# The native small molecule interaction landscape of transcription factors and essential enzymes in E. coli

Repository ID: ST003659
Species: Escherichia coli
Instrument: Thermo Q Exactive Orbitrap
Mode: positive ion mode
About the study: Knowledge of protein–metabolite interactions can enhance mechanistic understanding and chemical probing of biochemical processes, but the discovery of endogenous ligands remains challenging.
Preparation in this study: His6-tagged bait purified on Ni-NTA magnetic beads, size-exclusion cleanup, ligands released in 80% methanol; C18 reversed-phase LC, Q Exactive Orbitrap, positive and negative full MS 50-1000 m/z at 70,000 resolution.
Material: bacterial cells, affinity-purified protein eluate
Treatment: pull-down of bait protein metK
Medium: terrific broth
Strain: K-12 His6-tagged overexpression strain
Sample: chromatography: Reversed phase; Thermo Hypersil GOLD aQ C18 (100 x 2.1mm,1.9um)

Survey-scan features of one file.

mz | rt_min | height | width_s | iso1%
204.251 | 0.28 | 9.0e4 | 12 | -
265.130 | 0.71 | 1.2e5 | 32 | -
239.224 | 0.90 | 6.0e8 | 4 | 13
301.224 | 0.90 | 1.2e7 | 7 | 14
240.221 | 0.90 | 4.2e6 | 5 | -
255.219 | 0.90 | 3.9e6 | 7 | 14
317.218 | 0.90 | 3.4e6 | 6 | -
200.104 | 0.90 | 6.1e5 | 5 | -
118.156 | 0.90 | 3.2e5 | 5 | -
203.242 | 0.90 | 1.4e5 | 5 | -
219.242 | 0.92 | 1.2e7 | 7 | 13
279.263 | 0.92 | 1.1e7 | 10 | 16
242.218 | 0.92 | 1.4e6 | 6 | 12
178.143 | 0.92 | 8.2e5 | 7 | -
1336.336 | 0.92 | 4.9e5 | 6 | -
1336.424 | 0.92 | 2.7e5 | 6 | -
118.157 | 0.92 | 2.6e5 | 11 | -
293.242 | 0.92 | 2.4e5 | 10 | -
241.121 | 0.92 | 2.0e5 | 8 | -
319.258 | 0.92 | 1.9e5 | 9 | -
204.251 | 0.92 | 7.8e4 | 16 | -
257.219 | 0.97 | 4.8e6 | 4 | 12
277.200 | 0.97 | 2.7e6 | 5 | -
260.063 | 0.97 | 1.4e6 | 4 | -
160.086 | 0.97 | 1.1e6 | 4 | -
222.086 | 0.97 | 1.0e6 | 7 | -
297.182 | 0.97 | 9.4e5 | 6 | -
279.198 | 0.97 | 8.9e5 | 4 | -
263.109 | 0.97 | 8.5e5 | 8 | -
299.179 | 0.97 | 6.4e5 | 5 | -
393.172 | 0.97 | 4.8e5 | 8 | -
238.080 | 0.97 | 4.1e5 | 6 | -
162.083 | 0.97 | 3.9e5 | 7 | -
258.216 | 0.97 | 3.6e5 | 5 | -
467.208 | 0.97 | 2.7e5 | 5 | -
321.151 | 0.97 | 2.7e5 | 8 | -
363.161 | 0.97 | 2.7e5 | 7 | -
337.145 | 0.97 | 2.5e5 | 5 | -
239.325 | 0.97 | 2.1e5 | 8 | -
118.122 | 0.99 | 3.6e8 | 25 | 7
235.237 | 0.99 | 2.6e8 | 20 | 13
140.104 | 0.99 | 1.7e7 | 13 | 7
164.929 | 0.99 | 6.1e6 | 6 | -
180.096 | 0.99 | 4.7e6 | 42 | 5
186.911 | 0.99 | 4.0e6 | 6 | -
142.948 | 0.99 | 2.3e6 | 5 | -
119.120 | 0.99 | 1.2e6 | 25 | -
319.135 | 0.99 | 1.2e6 | 7 | 11
245.099 | 0.99 | 1.1e6 | 8 | -
257.098 | 0.99 | 1.0e6 | 5 | -
344.019 | 0.99 | 7.3e5 | 4 | -
205.103 | 0.99 | 6.3e5 | 7 | -
297.212 | 0.99 | 6.0e5 | 5 | -
279.080 | 0.99 | 4.5e5 | 6 | -
141.102 | 0.99 | 3.9e5 | 7 | -
228.901 | 0.99 | 3.9e5 | 6 | -
341.117 | 0.99 | 3.5e5 | 6 | -
322.037 | 0.99 | 3.2e5 | 5 | -
289.125 | 0.99 | 3.0e5 | 8 | -
449.198 | 0.99 | 3.0e5 | 7 | -
353.206 | 0.99 | 2.8e5 | 6 | -
469.147 | 0.99 | 2.6e5 | 7 | -
403.175 | 0.99 | 2.6e5 | 6 | -
301.062 | 0.99 | 2.4e5 | 5 | -
285.091 | 0.99 | 2.3e5 | 6 | -
1391.282 | 0.99 | 2.3e5 | 13 | -
231.083 | 0.99 | 2.3e5 | 5 | -
384.011 | 0.99 | 2.3e5 | 6 | -
211.055 | 0.99 | 1.8e5 | 7 | -
397.143 | 0.99 | 1.7e5 | 5 | -
226.904 | 1.01 | 4.0e6 | 6 | -
246.068 | 1.01 | 2.6e6 | 20 | 10
266.896 | 1.01 | 1.9e6 | 7 | -
292.875 | 1.01 | 1.9e6 | 6 | -
332.868 | 1.01 | 1.7e6 | 7 | -
414.032 | 1.01 | 7.9e5 | 21 | -
460.840 | 1.01 | 6.7e5 | 11 | -
204.922 | 1.01 | 6.0e5 | 6 | -
294.873 | 1.01 | 5.5e5 | 6 | -
438.857 | 1.01 | 5.3e5 | 7 | -
270.893 | 1.01 | 4.2e5 | 6 | -
400.837 | 1.01 | 3.2e5 | 6 | -
449.983 | 1.01 | 3.2e5 | 5 | -
606.822 | 1.01 | 2.5e5 | 12 | -
522.840 | 1.01 | 2.5e5 | 7 | -
351.060 | 1.01 | 2.2e5 | 7 | -
248.911 | 1.01 | 2.1e5 | 6 | -
248.083 | 1.01 | 1.7e5 | 14 | -
310.886 | 1.01 | 1.6e5 | 6 | -
584.839 | 1.01 | 1.6e5 | 9 | -
286.060 | 1.02 | 5.5e6 | 28 | 9
352.032 | 1.02 | 1.6e6 | 23 | 12
432.017 | 1.02 | 1.6e6 | 20 | -
370.043 | 1.02 | 1.4e6 | 20 | -
398.839 | 1.02 | 1.1e6 | 8 | -
541.978 | 1.02 | 1.1e6 | 18 | -
311.067 | 1.02 | 7.5e5 | 7 | -
247.114 | 1.02 | 6.8e5 | 8 | -
203.088 | 1.02 | 6.4e5 | 8 | -
200.125 | 1.02 | 6.0e5 | 7 | -
